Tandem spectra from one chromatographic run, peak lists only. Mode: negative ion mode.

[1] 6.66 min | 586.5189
126.9048,100
126.8953,14

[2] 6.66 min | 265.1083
263.0614,91
108.8276,100

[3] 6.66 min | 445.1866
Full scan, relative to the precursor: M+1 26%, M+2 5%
126.9049,100

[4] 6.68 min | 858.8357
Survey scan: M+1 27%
126.9052,100

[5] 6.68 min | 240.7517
240.7522,100

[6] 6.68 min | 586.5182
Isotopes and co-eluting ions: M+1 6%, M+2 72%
126.9043,100

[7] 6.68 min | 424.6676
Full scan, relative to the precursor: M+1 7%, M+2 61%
126.9049,100

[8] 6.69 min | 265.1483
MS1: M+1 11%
265.1514,100

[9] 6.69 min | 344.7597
135.0447,70
126.9060,100

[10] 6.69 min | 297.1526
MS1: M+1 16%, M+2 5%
297.1535,100
183.0135,14

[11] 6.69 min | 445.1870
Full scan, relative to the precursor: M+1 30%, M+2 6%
210.0743,100

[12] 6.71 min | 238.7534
238.7525,100
221.0516,57
116.9507,75

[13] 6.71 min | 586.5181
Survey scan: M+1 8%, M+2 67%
126.9046,100

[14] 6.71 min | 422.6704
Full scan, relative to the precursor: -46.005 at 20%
126.9052,100

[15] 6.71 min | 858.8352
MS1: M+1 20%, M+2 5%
126.9053,100

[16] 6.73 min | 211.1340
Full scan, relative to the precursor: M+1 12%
126.9048,100

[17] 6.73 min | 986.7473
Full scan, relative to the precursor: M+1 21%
986.7473,2
276.7996,3
126.9047,100

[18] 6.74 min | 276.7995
277.1839,100

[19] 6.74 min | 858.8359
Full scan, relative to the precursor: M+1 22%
276.7962,1
126.9052,100

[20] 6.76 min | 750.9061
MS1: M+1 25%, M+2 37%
276.7997,3
126.9052,100

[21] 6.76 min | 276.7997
172.9287,47
126.9051,100

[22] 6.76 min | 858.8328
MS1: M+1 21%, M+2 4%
276.8030,1
126.9048,100

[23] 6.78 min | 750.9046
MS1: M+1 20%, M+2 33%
291.2005,1
288.7817,5
126.9050,100

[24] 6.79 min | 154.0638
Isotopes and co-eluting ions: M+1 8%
139.0411,100

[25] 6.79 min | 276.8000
277.1881,100
276.7971,73

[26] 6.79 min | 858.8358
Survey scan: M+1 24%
126.9050,100

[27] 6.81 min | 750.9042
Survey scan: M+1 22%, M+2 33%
290.7770,1
288.7756,2
276.8011,2
126.9049,100

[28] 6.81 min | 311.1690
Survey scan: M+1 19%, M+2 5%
311.1696,100
183.0086,11

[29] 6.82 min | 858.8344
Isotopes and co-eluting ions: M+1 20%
126.9052,100

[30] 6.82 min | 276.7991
276.8017,58
273.4900,64
126.9057,100

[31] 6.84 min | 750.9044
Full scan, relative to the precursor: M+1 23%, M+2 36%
288.7787,2
126.9049,100

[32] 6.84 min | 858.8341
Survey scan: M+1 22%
126.9049,100

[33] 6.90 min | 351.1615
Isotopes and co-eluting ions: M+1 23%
311.1691,100

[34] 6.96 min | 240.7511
240.7537,100

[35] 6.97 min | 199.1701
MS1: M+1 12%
199.1680,100

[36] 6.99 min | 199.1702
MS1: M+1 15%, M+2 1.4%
199.1703,100
181.1608,9

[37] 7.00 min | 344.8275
344.8283,41
126.9046,100

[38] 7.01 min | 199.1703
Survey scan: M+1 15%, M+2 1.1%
199.1697,100

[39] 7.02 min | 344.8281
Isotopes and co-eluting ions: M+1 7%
344.8270,58
126.9043,100

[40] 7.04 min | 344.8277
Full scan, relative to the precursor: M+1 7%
344.8278,40
210.0788,5
126.9046,100

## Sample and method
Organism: Asparagopsis taxiformis
Mass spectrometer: Bruker timsTOF
Sample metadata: material: gametophyte thalli; time: Fall; sampling year: 2021; fractiontype: B'; site: Rosh Hanikra
Dataset: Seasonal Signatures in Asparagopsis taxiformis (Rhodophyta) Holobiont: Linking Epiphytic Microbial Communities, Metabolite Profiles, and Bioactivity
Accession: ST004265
